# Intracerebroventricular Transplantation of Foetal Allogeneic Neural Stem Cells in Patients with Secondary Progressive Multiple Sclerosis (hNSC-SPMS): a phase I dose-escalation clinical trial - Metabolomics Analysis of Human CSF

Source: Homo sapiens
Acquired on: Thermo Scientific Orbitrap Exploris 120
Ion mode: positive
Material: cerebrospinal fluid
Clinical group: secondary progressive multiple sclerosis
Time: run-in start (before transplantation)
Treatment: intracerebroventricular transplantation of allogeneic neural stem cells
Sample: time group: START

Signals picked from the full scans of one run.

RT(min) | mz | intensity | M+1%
4.04 | 93.004 | 1.6e5 | -
4.04 | 171.959 | 5.5e4 | -
4.04 | 167.986 | 5.0e4 | -
4.04 | 584.205 | 4.6e4 | -
4.05 | 84.081 | 7.7e4 | -
4.05 | 300.555 | 5.1e4 | -
4.05 | 127.972 | 4.8e4 | -
4.05 | 131.022 | 5.1e4 | -
4.05 | 109.515 | 4.9e4 | -
4.05 | 135.970 | 4.7e4 | -
4.06 | 147.970 | 1.1e5 | -
4.06 | 287.980 | 4.4e4 | -
4.06 | 242.982 | 1.0e5 | -
4.06 | 119.514 | 5.3e4 | -
4.06 | 343.248 | 4.8e4 | -
4.06 | 112.520 | 2.3e5 | -
4.06 | 704.212 | 4.9e4 | -
4.06 | 160.097 | 4.3e4 | -
4.07 | 247.468 | 8.4e4 | -
4.07 | 169.086 | 5.2e4 | -
4.07 | 68.993 | 6.4e5 | -
4.07 | 169.998 | 6.5e4 | -
4.08 | 101.012 | 7.5e4 | -
4.08 | 201.984 | 6.7e4 | -
4.08 | 340.285 | 7.6e4 | -
4.08 | 113.030 | 5.5e4 | -
4.08 | 577.127 | 4.8e4 | -
4.08 | 100.112 | 4.4e4 | -
4.09 | 596.156 | 5.6e4 | -
4.09 | 187.959 | 4.8e4 | -
4.09 | 98.016 | 1.1e5 | -
4.09 | 742.198 | 5.1e4 | -
4.09 | 195.088 | 4.5e4 | -
4.10 | 90.507 | 8.0e5 | -
4.10 | 297.037 | 6.6e4 | -
4.10 | 120.526 | 6.1e4 | -
4.10 | 333.291 | 5.5e4 | -
4.10 | 261.465 | 5.0e4 | -
4.10 | 174.957 | 4.5e4 | -
4.10 | 155.987 | 4.3e4 | -
